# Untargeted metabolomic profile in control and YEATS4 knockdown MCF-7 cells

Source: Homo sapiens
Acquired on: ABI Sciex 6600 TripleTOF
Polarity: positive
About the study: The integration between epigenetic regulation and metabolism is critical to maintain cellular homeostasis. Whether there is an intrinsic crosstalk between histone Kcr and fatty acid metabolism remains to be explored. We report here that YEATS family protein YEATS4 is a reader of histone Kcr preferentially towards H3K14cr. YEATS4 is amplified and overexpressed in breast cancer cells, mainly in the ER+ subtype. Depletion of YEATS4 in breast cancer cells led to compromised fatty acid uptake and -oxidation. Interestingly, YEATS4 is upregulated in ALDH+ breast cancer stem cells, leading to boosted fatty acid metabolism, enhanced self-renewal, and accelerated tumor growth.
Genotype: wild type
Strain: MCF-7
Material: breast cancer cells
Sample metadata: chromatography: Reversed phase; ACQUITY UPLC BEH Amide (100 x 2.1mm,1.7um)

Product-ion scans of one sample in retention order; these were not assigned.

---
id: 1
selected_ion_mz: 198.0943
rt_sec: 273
mz_values: [54.9876, 71.9533, 96.0579, 98.9778, 110.0749, 138.0714]
intensity_values: [73, 35, 333, 1000, 47, 477]

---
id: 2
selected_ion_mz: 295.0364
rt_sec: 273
mz_values: [45.0468, 55.0564, 71.9522, 72.0702, 96.0565, 98.9764, 116.0442, 116.9725, 121.0630, 135.0856, 138.0731, 149.0260, 163.9674, 164.9749, 181.9921, 183.1219, 185.9378, 186.8492, 192.1441, 196.9958, 199.0348, 252.9563]
intensity_values: [495, 99, 198, 99, 198, 1000, 99, 99, 99, 99, 198, 99, 198, 99, 99, 85, 85, 85, 99, 99, 198, 99]

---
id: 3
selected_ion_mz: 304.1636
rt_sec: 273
mz_values: [44.0497, 56.9642, 69.0740, 70.0657, 72.8766, 74.0595, 86.1004, 87.0235, 89.9636, 98.9750, 111.1198, 116.0775, 124.0250, 130.9348, 134.0780, 137.0659, 154.9267, 156.0184, 156.8991, 163.9818, 175.0300, 202.9418]
intensity_values: [333, 333, 333, 333, 333, 667, 333, 333, 333, 333, 333, 667, 333, 1000, 333, 333, 333, 333, 333, 333, 333, 667]

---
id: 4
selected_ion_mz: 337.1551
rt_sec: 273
mz_values: [40.0670, 45.0458, 82.0009, 102.9585, 128.0609, 130.0502, 140.0735, 154.0917, 172.0290, 182.0831, 182.9888, 188.0055, 196.0521, 196.9879, 205.9923, 210.0788, 214.9527, 231.0298, 233.0635, 237.9961, 240.9910, 245.1100]
intensity_values: [250, 250, 500, 250, 250, 250, 250, 750, 250, 1000, 250, 500, 250, 500, 250, 250, 250, 250, 250, 250, 250, 250]

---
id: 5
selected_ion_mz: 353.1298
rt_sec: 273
mz_values: [67.9584, 69.9163, 97.9083, 98.9736, 120.0830, 126.0538, 128.0546, 131.1504, 138.0615, 144.0719, 146.0659, 147.0118, 152.0781, 154.0812, 160.0482, 162.1369, 174.0663, 188.0171, 198.9792, 204.0364, 312.0711, 330.0772]
intensity_values: [111, 111, 111, 111, 111, 111, 334, 111, 223, 334, 111, 223, 111, 223, 334, 111, 223, 223, 1000, 223, 557, 223]

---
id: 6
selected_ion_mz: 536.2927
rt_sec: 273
mz_values: [73.0471, 86.0978, 87.0104, 136.0789, 147.0749, 155.0877, 167.0627, 173.1331, 201.1240, 221.0928, 223.0677, 228.9113, 240.1800, 268.1744, 281.0642, 326.9746, 337.1980, 341.0334, 355.2160, 415.0444, 503.1286, 536.3005]
intensity_values: [87, 174, 87, 87, 347, 347, 87, 87, 87, 174, 174, 87, 174, 347, 1000, 260, 174, 174, 347, 434, 174, 808]

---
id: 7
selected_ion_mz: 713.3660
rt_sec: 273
mz_values: [201.0503, 203.1000, 209.0961, 214.2259, 227.1054, 266.0980, 269.1304, 281.0595, 328.1650, 346.1811, 355.1974, 368.2028, 411.1996, 429.2126, 447.2224, 469.2483, 512.2610, 530.2640, 548.2850, 570.3164, 677.3475, 695.3476]
intensity_values: [62, 123, 62, 62, 123, 62, 123, 123, 185, 123, 123, 246, 185, 598, 185, 123, 123, 1000, 123, 123, 610, 123]

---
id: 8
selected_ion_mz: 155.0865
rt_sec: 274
mz_values: [95.0646, 109.0818, 137.0775]
intensity_values: [1000, 83, 56]

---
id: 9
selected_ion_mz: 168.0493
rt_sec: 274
mz_values: [43.0296, 44.0525, 45.0354, 57.0767, 59.0492, 69.0506, 77.0375, 79.0500, 81.0466, 84.9955, 85.9765, 93.0732, 95.0619, 103.0569, 105.0640, 108.0144, 120.0861, 122.0919, 123.0503, 126.0223, 151.0228, 168.0505]
intensity_values: [654, 393, 131, 131, 654, 131, 262, 131, 262, 262, 131, 131, 262, 262, 262, 262, 1000, 393, 262, 654, 262, 262]

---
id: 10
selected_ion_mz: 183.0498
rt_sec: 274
mz_values: [43.0435, 44.0525, 45.0336, 54.9928, 55.9968, 56.9664, 62.9910, 73.0435, 83.0388, 83.9995, 98.9876, 99.9857, 100.9718, 102.0834, 108.0144, 108.9967, 112.0104, 124.0751, 126.0239, 136.0166, 151.0176, 183.0516]
intensity_values: [98, 294, 294, 98, 98, 294, 98, 392, 196, 686, 294, 196, 1000, 196, 392, 818, 392, 196, 585, 196, 196, 196]

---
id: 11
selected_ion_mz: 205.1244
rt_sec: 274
mz_values: [56.9674, 60.0448, 72.0810, 73.0411, 74.0244, 100.0138, 102.0550, 103.0626, 115.0607, 117.0729, 118.0664, 120.9316, 121.0382, 132.0855, 142.0699, 143.0750, 144.0854, 146.0642, 159.0949, 163.9764, 170.0679, 188.0788]
intensity_values: [274, 155, 301, 93, 62, 62, 62, 62, 93, 155, 1000, 62, 62, 155, 172, 162, 297, 715, 93, 784, 93, 124]

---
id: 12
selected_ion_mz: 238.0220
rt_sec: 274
mz_values: [44.0497, 59.0535, 60.0480, 74.0220, 74.9304, 84.0471, 89.0515, 98.0711, 102.0550, 108.0436, 118.0695, 123.0488, 125.0712, 126.0570, 132.0871, 135.9871, 136.0903, 142.0766, 146.0642, 147.0681, 152.9337, 163.9818]
intensity_values: [500, 250, 250, 250, 500, 250, 250, 250, 250, 250, 500, 250, 500, 1000, 250, 250, 250, 500, 750, 500, 500, 500]

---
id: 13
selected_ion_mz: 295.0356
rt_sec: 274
mz_values: [45.0439, 56.9664, 98.0627, 154.9354, 163.9728, 165.0507, 169.9909, 176.7839, 178.0550, 179.0014, 180.0031, 181.9864, 184.8433, 185.0401, 189.1751, 191.0411, 204.1569, 219.0205, 250.1656, 254.0818, 279.0416, 287.8598]
intensity_values: [363, 162, 54, 108, 1000, 54, 108, 46, 46, 46, 46, 108, 46, 46, 46, 46, 108, 54, 54, 54, 54, 54]

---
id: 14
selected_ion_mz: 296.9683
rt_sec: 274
mz_values: [45.9340, 61.0124, 98.9722, 104.9473, 110.9776, 114.9416, 120.0877, 122.0593, 138.9729, 148.0001, 149.0311, 154.9372, 163.9728, 165.9692, 178.0963, 181.9732, 196.9584, 209.0717, 214.9609, 217.0450, 228.7986, 251.0377]
intensity_values: [145, 145, 145, 145, 145, 145, 290, 145, 145, 145, 145, 435, 290, 290, 145, 145, 435, 145, 1000, 145, 145, 145]

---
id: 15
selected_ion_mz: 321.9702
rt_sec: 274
mz_values: [44.0497, 56.9664, 70.0668, 76.0232, 80.0565, 86.0938, 95.9216, 98.9764, 105.0438, 121.0954, 125.0963, 139.0889, 144.0095, 154.0603, 154.9337, 163.9764, 204.0344, 209.0920, 214.9650, 232.9155, 292.9417, 305.1952]
intensity_values: [135, 135, 135, 270, 135, 135, 135, 405, 135, 135, 135, 135, 135, 135, 135, 405, 270, 270, 1000, 270, 270, 270]

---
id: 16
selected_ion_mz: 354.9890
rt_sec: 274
mz_values: [60.0676, 85.0305, 93.0814, 145.9369, 149.1564, 156.0816, 163.0311, 163.9746, 181.9902, 194.9282, 196.9288, 200.9845, 214.9609, 221.0364, 235.0588, 242.1792, 244.0638, 252.9540, 253.9922, 262.9756, 295.0695, 314.0753]
intensity_values: [131, 131, 131, 131, 131, 131, 131, 1000, 131, 131, 262, 394, 262, 262, 131, 131, 131, 131, 131, 131, 394, 262]

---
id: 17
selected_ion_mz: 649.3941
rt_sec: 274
mz_values: [163.9710, 166.0851, 184.0817, 196.8203, 238.9141, 300.1634, 317.8625, 325.7610, 343.6675, 382.0048, 407.2365, 458.0518, 486.0486, 502.2180, 511.0689, 512.0575, 518.2808, 536.3037, 537.0916, 559.5573, 564.0008, 649.4014]
intensity_values: [95, 47, 47, 47, 47, 47, 47, 47, 47, 47, 47, 47, 47, 95, 47, 47, 47, 95, 47, 47, 47, 1000]

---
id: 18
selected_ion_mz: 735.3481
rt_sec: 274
mz_values: [40.9885, 84.9981, 148.1643, 169.9854, 213.9339, 214.1005, 271.7049, 279.2154, 286.9163, 316.7210, 352.7015, 367.3134, 398.0939, 410.2682, 418.3924, 421.2460, 458.4640, 574.0243, 588.3181, 589.1330, 649.3978, 735.3564]
intensity_values: [28, 28, 28, 28, 28, 28, 28, 28, 28, 28, 28, 28, 28, 28, 28, 28, 28, 28, 28, 28, 139, 1000]

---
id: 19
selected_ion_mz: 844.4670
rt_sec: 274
mz_values: [70.0010, 95.8611, 169.9158, 200.8790, 215.2000, 259.9487, 264.9575, 277.0403, 345.0445, 349.2603, 368.1947, 412.1605, 426.8749, 429.2068, 433.1347, 447.2491, 530.2899, 548.2784, 677.3621, 713.3698, 718.7400, 735.3488]
intensity_values: [200, 200, 200, 200, 200, 200, 200, 200, 200, 200, 400, 200, 200, 400, 200, 200, 400, 600, 400, 800, 400, 1000]

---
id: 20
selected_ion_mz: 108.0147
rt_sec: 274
mz_values: [41.9114, 44.0497, 45.9273, 47.9706, 48.9145, 54.0475, 54.9771, 57.0502, 61.0234, 65.0770, 68.0395, 69.9199, 77.0436, 79.8755, 81.0467, 82.0098, 84.1116, 90.8817, 93.0583, 96.8682, 100.8673, 104.1125]
intensity_values: [428, 500, 428, 500, 428, 428, 500, 428, 428, 428, 428, 428, 428, 428, 1000, 428, 428, 428, 500, 428, 428, 428]

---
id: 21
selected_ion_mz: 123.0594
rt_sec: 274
mz_values: [41.0254, 42.0343, 53.0386, 78.0374, 80.0502, 81.0479, 82.0607, 106.0314, 123.0581]
intensity_values: [99, 1000, 60, 124, 271, 79, 40, 40, 99]

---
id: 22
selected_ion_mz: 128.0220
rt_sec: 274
mz_values: [42.0343, 43.0324, 43.9201, 44.0506, 45.0355, 66.9669, 80.9809, 82.0709, 86.0600]
intensity_values: [50, 34, 34, 1000, 34, 50, 50, 34, 34]

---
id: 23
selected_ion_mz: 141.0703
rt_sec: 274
mz_values: [81.0454, 82.0543, 95.0619, 123.0581]
intensity_values: [1000, 59, 228, 211]

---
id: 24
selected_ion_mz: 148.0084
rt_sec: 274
mz_values: [45.0364, 46.9954, 58.0663, 60.0851, 74.0063, 81.0454, 84.0433, 85.0862, 88.0240, 95.0660, 102.0039, 106.9697, 133.0240]
intensity_values: [85, 198, 248, 56, 1000, 232, 56, 56, 113, 56, 113, 56, 85]

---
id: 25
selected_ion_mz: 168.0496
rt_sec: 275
mz_values: [43.0296, 44.0497, 45.0345, 56.9155, 59.0492, 60.9608, 67.0589, 69.0471, 74.0075, 77.0436, 79.0275, 81.0340, 94.0656, 103.0598, 105.0626, 108.0144, 120.0877, 121.0877, 122.0903, 126.0239, 127.0277, 150.0589]
intensity_values: [237, 591, 237, 118, 237, 355, 118, 237, 237, 237, 118, 118, 237, 237, 237, 237, 473, 355, 1000, 637, 237, 237]

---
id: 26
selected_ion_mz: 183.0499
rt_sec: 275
mz_values: [44.0497, 45.0317, 54.9865, 56.9632, 64.9728, 69.0495, 71.0538, 73.0411, 80.9505, 82.0111, 82.9965, 84.0033, 92.0551, 98.9862, 99.9829, 100.9831, 102.0834, 108.0188, 109.0011, 123.0722, 126.0239, 136.0150]
intensity_values: [164, 82, 164, 82, 164, 82, 82, 329, 82, 82, 164, 164, 82, 329, 82, 1000, 164, 247, 247, 164, 411, 164]

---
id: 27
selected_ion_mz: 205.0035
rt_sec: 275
mz_values: [56.9664, 60.0459, 72.0822, 85.9961, 100.0096, 117.0592, 118.0664, 120.9269, 130.0678, 132.0855, 134.9484, 142.0716, 143.0750, 144.0905, 146.0659, 159.0966, 163.9728, 170.0660, 181.9865]
intensity_values: [736, 53, 62, 42, 197, 32, 185, 53, 42, 53, 32, 32, 42, 108, 273, 53, 1000, 56, 42]

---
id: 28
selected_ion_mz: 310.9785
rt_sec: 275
mz_values: [51.0757, 56.9664, 57.0682, 67.0405, 85.9909, 100.0138, 101.0608, 115.0321, 118.0664, 143.0683, 144.0871, 146.0693, 159.8722, 163.9728, 180.0729, 181.9902, 185.0058, 199.0685, 232.1248, 233.0700, 243.9453, 272.2960]
intensity_values: [170, 340, 170, 170, 510, 170, 340, 170, 340, 170, 170, 340, 170, 1000, 170, 170, 340, 170, 170, 170, 170, 170]

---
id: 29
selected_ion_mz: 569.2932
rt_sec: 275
mz_values: [72.9534, 85.9179, 93.0936, 126.0270, 148.0052, 150.8691, 163.9818, 178.9036, 182.8862, 184.0779, 291.1046, 318.7325, 397.4493, 404.2246, 412.2462, 414.0201, 422.2389, 423.6667, 443.9680, 444.4686, 444.9665, 569.2966]
intensity_values: [46, 46, 46, 46, 92, 46, 46, 46, 46, 46, 46, 46, 46, 92, 46, 46, 92, 46, 92, 92, 92, 1000]

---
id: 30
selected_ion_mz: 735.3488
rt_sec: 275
mz_values: [106.0400, 114.0184, 148.0121, 154.8935, 164.9496, 206.8909, 218.7482, 298.2211, 318.9584, 348.2551, 357.9282, 395.0490, 396.0468, 398.0435, 414.0143, 414.3947, 415.0186, 416.0185, 429.8185, 474.4319, 539.0313, 569.3000]
intensity_values: [250, 250, 250, 250, 250, 250, 250, 250, 250, 250, 250, 750, 250, 250, 250, 250, 250, 250, 250, 500, 500, 1000]
